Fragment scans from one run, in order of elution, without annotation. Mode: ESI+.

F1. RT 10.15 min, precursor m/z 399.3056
ProductMz	intensity
121.0635	145
123.0374	87
137.0576	66
177.0863	58
195.0623	62
197.0800	69
209.0783	121
223.0946	101
237.1153	60
239.0802	110
240.2334	53
399.3066	1000

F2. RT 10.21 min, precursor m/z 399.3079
ProductMz	intensity
121.0633	57
123.0380	113
125.0206	41
137.0597	70
165.0906	40
181.0845	42
193.0813	59
209.0766	107
267.1160	59
399.3081	1000

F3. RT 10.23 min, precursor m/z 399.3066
ProductMz	intensity
121.0618	77
123.0392	155
135.1159	60
137.0563	42
153.0506	44
177.0872	83
197.0754	54
209.0786	61
237.1083	42
323.1468	48
338.3403	46
399.3098	1000

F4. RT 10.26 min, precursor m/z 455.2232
ProductMz	intensity
123.0404	1000
137.0573	409
181.0826	511
193.0806	325
197.0800	451
209.0781	553
223.0977	338
235.0980	367
237.1087	350
251.0932	384
253.1051	321
265.1037	325
295.1498	350
455.2238	574

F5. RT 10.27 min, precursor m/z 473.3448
ProductMz	intensity
114.0642	65
123.0403	81
179.0658	55
193.0854	88
195.0951	48
197.0788	87
209.0742	82
327.1779	48
473.3483	1000

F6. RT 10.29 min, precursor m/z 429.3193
ProductMz	intensity
123.0392	109
169.0856	54
181.0790	54
197.0826	70
209.0775	58
237.1116	81
427.3117	63
429.3186	1000

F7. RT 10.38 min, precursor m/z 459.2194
ProductMz	intensity
123.0409	169
137.0558	68
138.0654	54
153.0892	59
181.0845	108
183.0627	54
253.1013	98
269.1344	65
271.1174	67
457.3099	262
457.3499	1000

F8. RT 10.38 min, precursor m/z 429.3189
ProductMz	intensity
109.1005	61
123.0410	124
123.0806	48
197.0792	43
209.0775	70
368.3915	61
369.3967	49
427.2422	43
427.3066	43
429.3194	1000

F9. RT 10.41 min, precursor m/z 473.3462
ProductMz	intensity
89.0611	53
123.0390	86
123.0793	70
137.0541	149
179.0601	77
181.0812	56
209.0795	93
255.1169	60
325.1596	54
471.3090	65
473.3459	1000

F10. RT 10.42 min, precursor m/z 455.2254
ProductMz	intensity
121.0618	424
123.0396	1000
133.0846	376
137.0546	494
177.0845	404
181.0843	408
195.1020	380
197.0786	557
209.0787	482
237.1078	776
267.1192	388
309.1683	361

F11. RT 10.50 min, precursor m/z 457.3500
ProductMz	intensity
123.0405	113
137.0588	67
165.0512	72
193.0783	57
195.0988	51
197.0745	79
209.0799	74
221.1125	85
223.0942	70
235.1295	83
255.1174	71
256.1199	64
311.1443	53
457.3488	1000

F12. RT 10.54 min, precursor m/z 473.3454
ProductMz	intensity
114.0643	74
123.0411	194
181.0807	59
237.1104	59
253.1371	74
265.1038	57
267.1217	82
471.2816	54
471.3329	69
473.3440	1000

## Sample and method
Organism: Homo sapiens
Mass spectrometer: maXis
Material: urine
Treatment: shipping simulation
Study: Urine Storage Study 5.16.22
